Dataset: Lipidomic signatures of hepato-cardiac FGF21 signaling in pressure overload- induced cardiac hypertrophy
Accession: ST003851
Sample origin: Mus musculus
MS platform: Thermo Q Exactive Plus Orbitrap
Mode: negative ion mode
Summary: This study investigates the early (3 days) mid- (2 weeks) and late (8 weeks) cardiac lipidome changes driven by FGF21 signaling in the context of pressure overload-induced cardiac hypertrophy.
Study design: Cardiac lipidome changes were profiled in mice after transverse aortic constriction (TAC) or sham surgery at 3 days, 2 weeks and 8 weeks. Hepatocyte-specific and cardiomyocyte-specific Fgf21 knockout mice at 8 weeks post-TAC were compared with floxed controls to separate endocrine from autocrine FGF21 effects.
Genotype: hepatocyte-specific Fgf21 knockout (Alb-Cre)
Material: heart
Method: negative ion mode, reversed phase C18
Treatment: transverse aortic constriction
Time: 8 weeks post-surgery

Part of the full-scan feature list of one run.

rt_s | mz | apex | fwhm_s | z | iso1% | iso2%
883 | 237.8674 | 1.0e5 | 6 | - | - | -
883 | 249.8919 | 1.0e5 | 4 | - | - | -
883 | 199.8042 | 9.4e4 | 6 | - | - | -
883 | 233.8694 | 7.4e4 | 10 | - | - | -
883 | 211.8493 | 4.1e5 | 7 | - | - | -
883 | 192.8554 | 3.8e5 | 5 | - | - | -
883 | 180.8551 | 3.6e5 | 11 | - | - | -
883 | 208.8484 | 3.5e5 | 8 | - | - | -
883 | 214.8458 | 3.4e5 | 9 | - | - | -
883 | 170.8321 | 3.3e5 | 5 | - | - | -
883 | 163.8391 | 2.9e5 | 4 | - | - | -
883 | 219.8748 | 2.8e5 | 5 | - | - | -
883 | 178.8554 | 2.7e5 | 6 | - | - | -
883 | 206.8784 | 2.6e5 | 6 | - | - | -
883 | 165.8362 | 2.5e5 | 4 | - | - | -
883 | 181.8562 | 2.5e5 | 6 | - | - | -
883 | 150.8883 | 2.4e5 | 13 | - | - | -
883 | 195.8543 | 2.2e5 | 4 | - | - | -
883 | 211.8463 | 2.2e5 | 9 | - | - | -
883 | 197.8071 | 2.1e5 | 5 | - | - | -
883 | 153.8674 | 2.0e5 | 5 | - | - | -
883 | 212.8451 | 2.0e5 | 11 | - | - | -
883 | 173.8813 | 1.9e5 | 4 | - | - | -
883 | 216.8479 | 1.5e5 | 7 | - | - | -
883 | 218.8772 | 1.5e5 | 6 | - | - | -
883 | 396.1465 | 1.4e5 | 4 | - | - | -
883 | 234.8197 | 1.3e5 | 5 | - | - | -
883 | 195.8100 | 1.3e5 | 4 | - | - | -
883 | 210.8455 | 1.1e5 | 9 | - | - | -
883 | 152.8854 | 1.1e5 | 22 | - | - | -
883 | 236.8685 | 9.1e4 | 4 | - | - | -
883 | 655.0413 | 6.1e4 | 30 | - | - | -
883 | 304.8661 | 5.9e4 | 25 | - | - | -
885 | 1419.9355 | 9.0e4 | 6 | 1 | 95 | -
885 | 569.0244 | 6.6e4 | 80 | - | - | -
887 | 1469.9498 | 2.6e5 | 6 | 1 | 95 | -
887 | 373.0110 | 1.1e5 | 80 | - | - | -
887 | 673.0518 | 5.9e4 | 67 | - | - | -
887 | 230.9882 | 7.9e4 | 20 | - | - | -
887 | 591.0478 | 7.4e4 | 63 | - | - | -
887 | 569.0457 | 7.2e4 | 9 | - | - | -
887 | 397.0310 | 6.7e4 | 52 | - | - | -
887 | 653.0450 | 6.5e4 | 33 | - | - | -
888 | 708.6520 | 3.9e5 | 4 | 1 | 38 | -
888 | 495.0290 | 8.4e4 | 40 | - | - | -
888 | 245.0043 | 7.6e4 | 20 | - | - | -
888 | 463.0228 | 7.3e4 | 51 | - | - | -
889 | 725.6424 | 3.0e5 | 6 | - | - | -
889 | 317.0065 | 6.8e4 | 28 | - | - | -
889 | 417.0007 | 6.2e4 | 19 | - | - | -
889 | 481.3329 | 6.0e4 | 10 | - | - | -
890 | 474.2864 | 6.0e4 | 7 | - | - | -
890 | 353.2163 | 6.9e4 | 72 | - | - | -
891 | 483.0456 | 7.4e4 | 55 | - | - | -
891 | 671.0359 | 6.9e4 | 37 | - | - | -
892 | 326.1841 | 8.1e4 | 153 | - | - | -
892 | 509.0442 | 7.2e4 | 23 | - | - | -
892 | 399.0272 | 6.0e4 | 25 | - | - | -
893 | 212.9973 | 7.5e4 | 20 | - | - | -
893 | 675.0477 | 6.1e4 | 48 | - | - | -
893 | 158.8919 | 2.5e5 | 9 | - | - | -
893 | 843.5937 | 8.6e4 | 7 | - | - | -
893 | 203.8774 | 6.2e4 | 5 | - | - | -
893 | 507.0285 | 6.0e4 | 7 | - | - | -
894 | 212.8451 | 9.8e4 | 6 | - | - | -
894 | 224.9980 | 7.1e4 | 29 | - | - | -
894 | 230.9872 | 6.1e4 | 7 | - | - | -
895 | 210.8479 | 2.7e5 | 7 | - | - | -
895 | 859.5886 | 2.0e5 | 9 | - | - | -
895 | 179.8560 | 1.7e5 | 8 | - | - | -
895 | 245.8946 | 1.6e5 | 4 | - | - | -
895 | 184.8577 | 1.2e5 | 7 | - | - | -
895 | 381.0200 | 8.4e4 | 100 | - | - | -
895 | 307.0024 | 7.4e4 | 148 | - | - | -
895 | 515.0517 | 7.2e4 | 33 | - | - | -
895 | 839.6195 | 7.1e4 | 14 | - | - | -
895 | 161.8883 | 6.5e4 | 7 | - | - | -
895 | 597.0190 | 5.9e4 | 68 | - | - | -
895 | 335.0141 | 5.9e4 | 15 | - | - | -
896 | 212.8487 | 3.9e5 | 7 | - | - | -
896 | 179.8591 | 3.0e5 | 8 | - | - | -
896 | 209.8491 | 2.6e5 | 7 | - | - | -
896 | 180.8550 | 1.7e5 | 7 | - | - | -
896 | 207.8778 | 1.4e5 | 7 | - | - | -
896 | 336.8563 | 1.2e5 | 7 | - | - | -
896 | 204.9886 | 9.8e4 | 166 | - | - | -
896 | 264.9907 | 9.2e4 | 8 | - | - | -
896 | 211.8463 | 9.1e4 | 7 | - | - | -
896 | 201.8791 | 9.1e4 | 6 | - | - | -
896 | 633.0378 | 7.0e4 | 28 | - | - | -
896 | 216.8479 | 6.9e4 | 6 | - | - | -
896 | 206.8784 | 6.7e4 | 6 | - | - | -
896 | 1040.8067 | 6.4e4 | 5 | - | - | -
897 | 176.8584 | 2.7e5 | 7 | - | - | -
897 | 208.8485 | 1.5e5 | 9 | - | - | -
897 | 214.8458 | 1.3e5 | 9 | - | - | -
897 | 1395.9338 | 1.2e5 | 5 | 1 | 95 | 48
897 | 284.9972 | 6.3e4 | 57 | - | - | -
898 | 742.6325 | 9.3e4 | 10 | - | - | -
898 | 543.0284 | 6.1e4 | 16 | - | - | -
898 | 334.9980 | 6.0e4 | 18 | - | - | -
898 | 605.0267 | 6.4e4 | 32 | - | - | -
898 | 245.0038 | 6.1e4 | 4 | - | - | -
899 | 669.0398 | 6.2e4 | 32 | - | - | -
900 | 725.6420 | 2.6e5 | 7 | 1 | 55 | -
900 | 701.5847 | 7.4e4 | 8 | - | - | -
900 | 481.3327 | 6.4e4 | 11 | - | - | -
901 | 729.6160 | 3.7e5 | 9 | 1 | 44 | -
901 | 1469.9469 | 2.5e5 | 6 | 1 | 92 | -
901 | 709.6472 | 9.5e4 | 10 | - | - | -
901 | 1028.8701 | 8.8e4 | 10 | - | - | -
901 | 1027.8676 | 8.5e4 | 30 | - | - | -
902 | 473.2827 | 2.2e5 | 11 | 1 | 38 | -
902 | 245.0040 | 7.4e4 | 8 | - | - | -
902 | 445.0321 | 7.1e4 | 98 | - | - | -
902 | 610.5616 | 6.5e4 | 26 | - | - | -
902 | 523.0233 | 6.3e4 | 7 | - | - | -
902 | 639.0294 | 6.2e4 | 18 | - | - | -
903 | 722.6676 | 1.5e5 | 4 | 1 | 51 | -
903 | 545.0257 | 7.7e4 | 79 | - | - | -
903 | 187.9408 | 5.9e4 | 19 | - | - | -
904 | 210.8476 | 1.1e5 | 6 | - | - | -
904 | 176.8582 | 1.0e5 | 2 | - | - | -
904 | 481.0131 | 7.6e4 | 87 | - | - | -
904 | 629.0255 | 6.4e4 | 46 | - | - | -
904 | 169.0071 | 6.2e4 | 74 | - | - | -
905 | 736.4879 | 7.8e4 | 6 | 2 | 105 | -
905 | 477.0379 | 7.3e4 | 82 | - | - | -
905 | 557.0256 | 6.4e4 | 63 | - | - | -
905 | 507.0285 | 6.0e4 | 23 | - | - | -
905 | 401.0426 | 5.9e4 | 59 | - | - | -
906 | 431.0164 | 1.0e5 | 11 | - | - | -
906 | 397.2273 | 9.0e4 | 37 | - | - | -
906 | 647.0533 | 6.1e4 | 70 | - | - | -
907 | 176.8581 | 1.7e5 | 4 | - | - | -
907 | 748.4871 | 1.0e5 | 6 | 2 | 107 | -
907 | 381.2326 | 6.6e4 | 23 | - | - | -
907 | 206.9879 | 6.1e4 | 46 | - | - | -
907 | 663.0481 | 6.0e4 | 16 | - | - | -
907 | 371.0151 | 9.0e4 | 63 | - | - | -
907 | 543.0468 | 8.0e4 | 114 | - | - | -
907 | 513.0192 | 7.5e4 | 86 | - | - | -
907 | 621.0384 | 6.6e4 | 142 | - | - | -
907 | 641.0452 | 6.6e4 | 167 | - | - | -
907 | 299.1492 | 6.1e4 | 62 | - | - | -
908 | 208.8483 | 9.9e4 | 6 | - | - | -
908 | 262.9951 | 9.4e4 | 164 | - | - | -
908 | 212.9973 | 9.0e4 | 7 | - | - | -
908 | 1435.9655 | 8.6e4 | 6 | 1 | 109 | -
908 | 230.9879 | 7.7e4 | 8 | - | - | -
908 | 573.0570 | 6.5e4 | 30 | - | - | -
909 | 403.0216 | 7.9e4 | 187 | - | - | -
909 | 413.0261 | 7.4e4 | 69 | - | - | -
911 | 283.0013 | 1.3e5 | 23 | - | - | -
911 | 742.6329 | 9.3e4 | 20 | - | - | -
911 | 435.0278 | 6.7e4 | 59 | - | - | -
911 | 603.0479 | 6.0e4 | 62 | - | - | -
911 | 859.5887 | 2.0e5 | 19 | 1 | 61 | -
911 | 242.9057 | 1.7e5 | 9 | - | - | -
911 | 213.8464 | 8.5e4 | 8 | - | - | -
911 | 161.8883 | 8.0e4 | 7 | - | - | -
911 | 162.8872 | 7.6e4 | 5 | - | - | -
911 | 209.0035 | 6.9e4 | 76 | - | - | -
911 | 609.0388 | 6.7e4 | 106 | - | - | -
911 | 489.0382 | 6.5e4 | 25 | - | - | -
911 | 338.8580 | 6.2e4 | 11 | - | - | -
912 | 210.8480 | 3.9e5 | 9 | - | - | -
912 | 207.8778 | 2.2e5 | 8 | - | - | -
912 | 349.0135 | 1.0e5 | 38 | - | - | -
912 | 209.8799 | 8.2e4 | 7 | - | - | -
912 | 453.0183 | 7.4e4 | 106 | - | - | -
912 | 247.8922 | 6.9e4 | 3 | - | - | -
912 | 335.8566 | 6.7e4 | 9 | - | - | -
913 | 158.8919 | 2.6e5 | 13 | - | - | -
913 | 244.8970 | 2.1e5 | 6 | - | - | -
913 | 199.8503 | 1.0e5 | 9 | - | - | -
913 | 198.9035 | 9.0e4 | 5 | - | - | -
913 | 385.0114 | 5.9e4 | 17 | - | - | -
914 | 217.8776 | 1.1e5 | 4 | - | - | -
914 | 839.6200 | 7.3e4 | 15 | - | - | -
914 | 258.9009 | 7.1e4 | 6 | - | - | -
914 | 421.0124 | 6.0e4 | 22 | - | - | -
915 | 176.9970 | 7.5e4 | 27 | - | - | -
915 | 230.9879 | 7.3e4 | 9 | - | - | -
915 | 379.0207 | 6.9e4 | 5 | - | - | -
915 | 539.0350 | 6.8e4 | 63 | - | - | -
915 | 187.9409 | 6.1e4 | 23 | - | - | -
915 | 205.0975 | 6.0e4 | 25 | - | - | -
915 | 1423.9662 | 2.4e5 | 7 | 1 | 77 | 44
915 | 511.0217 | 6.3e4 | 11 | - | - | -
916 | 212.9973 | 7.7e4 | 8 | - | - | -
916 | 263.0115 | 6.1e4 | 32 | - | - | -
917 | 1471.9636 | 1.4e5 | 8 | 1 | 92 | -
917 | 577.0321 | 8.4e4 | 99 | - | - | -
917 | 353.0048 | 6.4e4 | 38 | - | - | -
917 | 399.0104 | 9.5e4 | 141 | - | - | -
918 | 293.1797 | 1.5e5 | 94 | - | - | -
918 | 724.4877 | 1.4e5 | 6 | 2 | 92 | -
918 | 601.0310 | 6.7e4 | 117 | - | - | -
918 | 194.9878 | 6.7e4 | 28 | - | - | -
918 | 509.0243 | 6.4e4 | 36 | - | - | -
918 | 317.0071 | 6.3e4 | 9 | - | - | -
918 | 639.0293 | 6.2e4 | 5 | - | - | -
918 | 511.0400 | 8.9e4 | 128 | - | - | -
918 | 164.9957 | 7.0e4 | 108 | - | - | -
918 | 331.0225 | 6.0e4 | 26 | - | - | -
919 | 295.0013 | 5.9e4 | 58 | - | - | -
920 | 212.9971 | 8.4e4 | 3 | - | - | -
921 | 289.0118 | 8.4e4 | 47 | - | - | -
921 | 477.0185 | 6.5e4 | 8 | - | - | -
921 | 205.0086 | 5.9e4 | 7 | - | - | -
921 | 158.8919 | 2.1e5 | 6 | - | - | -
921 | 207.0043 | 7.7e4 | 23 | - | - | -
921 | 483.0456 | 7.3e4 | 34 | - | - | -
921 | 277.0107 | 6.8e4 | 22 | - | - | -
921 | 230.9882 | 6.5e4 | 6 | - | - | -
922 | 1479.0069 | 1.8e5 | 7 | - | - | -
922 | 152.8854 | 9.2e4 | 27 | - | - | -
922 | 503.0158 | 8.0e4 | 36 | - | - | -
922 | 224.9951 | 6.9e4 | 140 | - | - | -
922 | 363.0296 | 6.6e4 | 16 | - | - | -
922 | 595.0230 | 6.5e4 | 66 | - | - | -
922 | 573.0572 | 6.3e4 | 27 | - | - | -
923 | 611.0344 | 7.7e4 | 72 | - | - | -
923 | 437.0234 | 1.0e5 | 279 | - | - | -
923 | 230.9881 | 6.1e4 | 8 | - | - | -
924 | 567.0284 | 7.0e4 | 31 | - | - | -
924 | 303.0074 | 6.6e4 | 49 | - | - | -
925 | 1198.8799 | 8.1e4 | 6 | 1 | 77 | -
925 | 207.0768 | 6.6e4 | 69 | - | - | -
926 | 214.0979 | 9.6e4 | 91 | - | - | -
927 | 176.8583 | 3.5e5 | 17 | - | - | -
927 | 862.6856 | 1.1e5 | 3 | - | - | -
927 | 615.0466 | 7.0e4 | 183 | - | - | -
927 | 265.1559 | 6.7e4 | 73 | - | - | -
927 | 709.6478 | 6.6e4 | 33 | - | - | -
927 | 225.1240 | 6.0e4 | 64 | - | - | -
928 | 181.8562 | 1.9e5 | 10 | - | - | -
928 | 427.0413 | 7.0e4 | 13 | - | - | -
928 | 697.0506 | 6.1e4 | 18 | - | - | -
929 | 293.1797 | 1.4e5 | 15 | - | - | -
929 | 199.8502 | 1.2e5 | 12 | - | - | -
929 | 625.0502 | 7.4e4 | 268 | - | - | -
929 | 427.0214 | 7.4e4 | 55 | - | - | -
929 | 391.0026 | 6.3e4 | 67 | - | - | -
929 | 353.2163 | 6.1e4 | 31 | - | - | -
930 | 453.0183 | 7.7e4 | 36 | - | - | -
930 | 417.0174 | 7.0e4 | 108 | - | - | -
930 | 301.0119 | 6.5e4 | 148 | - | - | -
930 | 485.0248 | 6.2e4 | 107 | - | - | -
930 | 232.9296 | 6.1e4 | 18 | - | - | -
930 | 647.0531 | 6.0e4 | 6 | - | - | -
930 | 299.1492 | 5.9e4 | 10 | - | - | -
931 | 158.8919 | 2.7e5 | 8 | - | - | -
931 | 235.9306 | 7.0e4 | 11 | - | - | -
931 | 312.1675 | 6.3e4 | 112 | - | - | -
931 | 501.0364 | 7.9e4 | 45 | - | - | -
931 | 455.0144 | 7.7e4 | 185 | - | - | -
931 | 238.9321 | 6.0e4 | 24 | - | - | -
932 | 264.9909 | 6.7e4 | 72 | - | - | -
932 | 385.0115 | 6.5e4 | 34 | - | - | -
932 | 707.0543 | 6.1e4 | 9 | - | - | -
933 | 230.9881 | 6.4e4 | 7 | - | - | -
933 | 451.0027 | 6.1e4 | 57 | - | - | -
933 | 1425.9819 | 1.5e5 | 7 | 1 | 78 | 32
933 | 547.0586 | 6.2e4 | 34 | - | - | -
933 | 581.0441 | 6.1e4 | 88 | - | - | -
934 | 623.0543 | 6.6e4 | 79 | - | - | -
934 | 319.0389 | 6.1e4 | 2 | - | - | -
934 | 385.0312 | 6.0e4 | 22 | - | - | -
934 | 431.0328 | 5.9e4 | 25 | - | - | -
934 | 537.0181 | 5.9e4 | 71 | - | - | -
935 | 557.0255 | 6.8e4 | 75 | - | - | -
936 | 223.1083 | 6.9e4 | 77 | - | - | -
937 | 1478.0122 | 3.2e5 | 7 | 1 | 105 | 44
937 | 417.0006 | 6.6e4 | 4 | - | - | -
937 | 633.0378 | 6.4e4 | 20 | - | - | -
937 | 467.0340 | 6.1e4 | 63 | - | - | -
937 | 631.0415 | 5.9e4 | 29 | - | - | -
938 | 235.1449 | 1.0e5 | 61 | - | - | -
938 | 627.0293 | 6.7e4 | 90 | - | - | -
938 | 347.0141 | 5.9e4 | 36 | - | - | -
939 | 332.9984 | 6.5e4 | 83 | - | - | -
939 | 335.0140 | 6.4e4 | 51 | - | - | -
941 | 191.8568 | 7.6e4 | 4 | - | - | -
942 | 597.0558 | 6.3e4 | 111 | - | - | -
942 | 575.0533 | 6.9e4 | 64 | - | - | -
942 | 237.8674 | 6.0e4 | 10 | - | - | -
944 | 176.8583 | 3.5e5 | 17 | - | - | -
944 | 244.8229 | 2.5e5 | 144 | - | - | -
944 | 336.8563 | 2.2e5 | 61 | - | - | -
944 | 242.8234 | 1.6e5 | 49 | - | - | -
944 | 330.8576 | 1.2e5 | 44 | - | - | -
944 | 293.1796 | 1.1e5 | 8 | - | - | -
944 | 212.9974 | 8.4e4 | 55 | - | - | -
944 | 194.8526 | 6.8e4 | 10 | - | - | -
944 | 424.1783 | 6.8e4 | 9 | - | - | -
944 | 205.0975 | 6.4e4 | 15 | - | - | -
944 | 172.8309 | 6.3e4 | 11 | - | - | -
945 | 158.8917 | 2.1e5 | 5 | - | - | -
945 | 332.8559 | 7.5e4 | 59 | - | - | -
945 | 236.8686 | 7.1e4 | 18 | - | - | -
945 | 673.4825 | 7.0e4 | 79 | - | - | -
946 | 219.1133 | 2.2e5 | 130 | - | - | -
946 | 253.1194 | 1.7e5 | 70 | - | - | -
946 | 647.0534 | 7.0e4 | 14 | - | - | -
946 | 166.0498 | 6.4e4 | 82 | - | - | -
947 | 230.9880 | 7.6e4 | 8 | - | - | -
948 | 158.8919 | 2.9e5 | 8 | - | - | -
948 | 206.9417 | 2.9e5 | 16 | - | - | -
948 | 230.9312 | 9.1e4 | 14 | - | - | -
948 | 289.0117 | 7.3e4 | 24 | - | - | -
948 | 172.8886 | 7.1e4 | 58 | - | - | -
948 | 565.0124 | 6.8e4 | 76 | - | - | -
948 | 238.9321 | 6.3e4 | 13 | - | - | -
949 | 235.9306 | 6.2e4 | 14 | - | - | -
949 | 391.0024 | 6.2e4 | 13 | - | - | -
949 | 1429.0015 | 6.1e4 | 4 | - | - | -
949 | 633.0374 | 6.0e4 | 32 | - | - | -
951 | 245.0042 | 7.6e4 | 60 | - | - | -
951 | 427.0213 | 6.0e4 | 24 | - | - | -
952 | 308.9981 | 8.2e4 | 63 | - | - | -
952 | 220.1086 | 7.5e4 | 76 | - | - | -
952 | 709.6479 | 7.1e4 | 6 | - | - | -
952 | 623.0542 | 6.2e4 | 7 | - | - | -
952 | 509.0443 | 6.0e4 | 16 | - | - | -
952 | 569.0244 | 5.9e4 | 63 | - | - | -
953 | 249.1244 | 6.0e4 | 29 | - | - | -
953 | 243.0774 | 2.6e5 | 91 | - | - | -
953 | 175.0866 | 7.5e4 | 106 | - | - | -
953 | 234.8196 | 7.3e4 | 4 | - | - | -
954 | 174.8277 | 8.0e4 | 24 | - | - | -
954 | 175.0502 | 6.0e4 | 57 | - | - | -
954 | 347.0141 | 5.9e4 | 12 | - | - | -
955 | 319.0025 | 6.5e4 | 41 | - | - | -
956 | 353.0048 | 7.1e4 | 16 | - | - | -
956 | 162.8872 | 6.3e4 | 11 | - | - | -
956 | 413.0259 | 6.2e4 | 26 | - | - | -
956 | 272.1256 | 6.0e4 | 9 | - | - | -
957 | 158.8919 | 2.5e5 | 9 | - | - | -
957 | 303.0074 | 6.7e4 | 22 | - | - | -
957 | 353.2163 | 6.6e4 | 20 | - | - | -
957 | 541.0311 | 6.5e4 | 92 | - | - | -
959 | 607.0597 | 6.2e4 | 23 | - | - | -
960 | 199.8502 | 2.1e5 | 14 | - | - | -
960 | 184.8577 | 1.8e5 | 21 | - | - | -
960 | 218.8751 | 1.6e5 | 8 | - | - | -
960 | 156.0654 | 1.3e5 | 89 | - | - | -
960 | 220.8725 | 8.8e4 | 8 | - | - | -
960 | 335.8567 | 8.0e4 | 118 | - | - | -
960 | 237.8674 | 7.7e4 | 15 | - | - | -
960 | 421.0121 | 7.2e4 | 46 | - | - | -
961 | 246.8236 | 3.6e5 | 62 | - | - | -
961 | 205.8770 | 3.6e5 | 11 | - | - | -
961 | 170.8321 | 3.6e5 | 12 | - | - | -
961 | 219.8747 | 3.6e5 | 9 | - | - | -
961 | 201.8791 | 3.5e5 | 9 | - | - | -
961 | 214.8508 | 3.2e5 | 16 | - | - | -
961 | 180.8550 | 3.0e5 | 10 | - | - | -
961 | 179.8560 | 2.8e5 | 46 | - | - | -
961 | 195.8543 | 2.7e5 | 13 | - | - | -
961 | 161.9124 | 2.6e5 | 8 | - | - | -
961 | 173.8813 | 2.5e5 | 9 | - | - | -
961 | 165.8362 | 2.3e5 | 10 | - | - | -
961 | 240.8250 | 2.1e5 | 78 | - | - | -
961 | 209.8799 | 2.0e5 | 11 | - | - | -
961 | 172.8291 | 2.0e5 | 9 | - | - | -
961 | 206.8784 | 1.9e5 | 10 | - | - | -
961 | 218.8773 | 1.7e5 | 63 | - | - | -
961 | 153.8673 | 1.3e5 | 11 | - | - | -
961 | 216.8479 | 1.2e5 | 5 | - | - | -
961 | 197.9055 | 1.1e5 | 10 | - | - | -
961 | 239.8682 | 1.1e5 | 15 | - | - | -
961 | 247.8988 | 1.1e5 | 5 | - | - | -
961 | 234.8196 | 1.0e5 | 8 | - | - | -
961 | 172.8309 | 9.5e4 | 12 | - | - | -
961 | 167.8332 | 8.8e4 | 10 | - | - | -
961 | 338.8581 | 8.2e4 | 80 | - | - | -
961 | 155.8644 | 8.0e4 | 9 | - | - | -
961 | 225.9261 | 7.3e4 | 11 | - | - | -
961 | 185.9102 | 7.0e4 | 8 | - | - | -
961 | 222.8737 | 6.3e4 | 8 | - | - | -
961 | 629.0256 | 6.1e4 | 24 | - | - | -
962 | 208.8485 | 2.6e5 | 18 | - | - | -
962 | 203.8774 | 1.8e5 | 13 | - | - | -
962 | 178.8553 | 1.6e5 | 17 | - | - | -
962 | 249.8919 | 1.4e5 | 10 | - | - | -
962 | 333.8567 | 1.3e5 | 54 | - | - | -
962 | 189.8604 | 9.1e4 | 10 | - | - | -
962 | 236.9953 | 9.0e4 | 23 | - | - | -
962 | 194.8526 | 8.0e4 | 16 | - | - | -
962 | 513.0189 | 6.8e4 | 13 | - | - | -
962 | 230.9881 | 6.2e4 | 15 | - | - | -
962 | 224.8706 | 5.9e4 | 17 | - | - | -
963 | 251.1401 | 1.3e5 | 52 | - | - | -
963 | 233.8694 | 7.4e4 | 35 | - | - | -
963 | 349.0135 | 7.4e4 | 68 | - | - | -
963 | 261.7753 | 6.1e4 | 15 | - | - | -
964 | 976.8353 | 1.1e5 | 3 | - | - | -
964 | 367.0041 | 6.7e4 | 34 | - | - | -
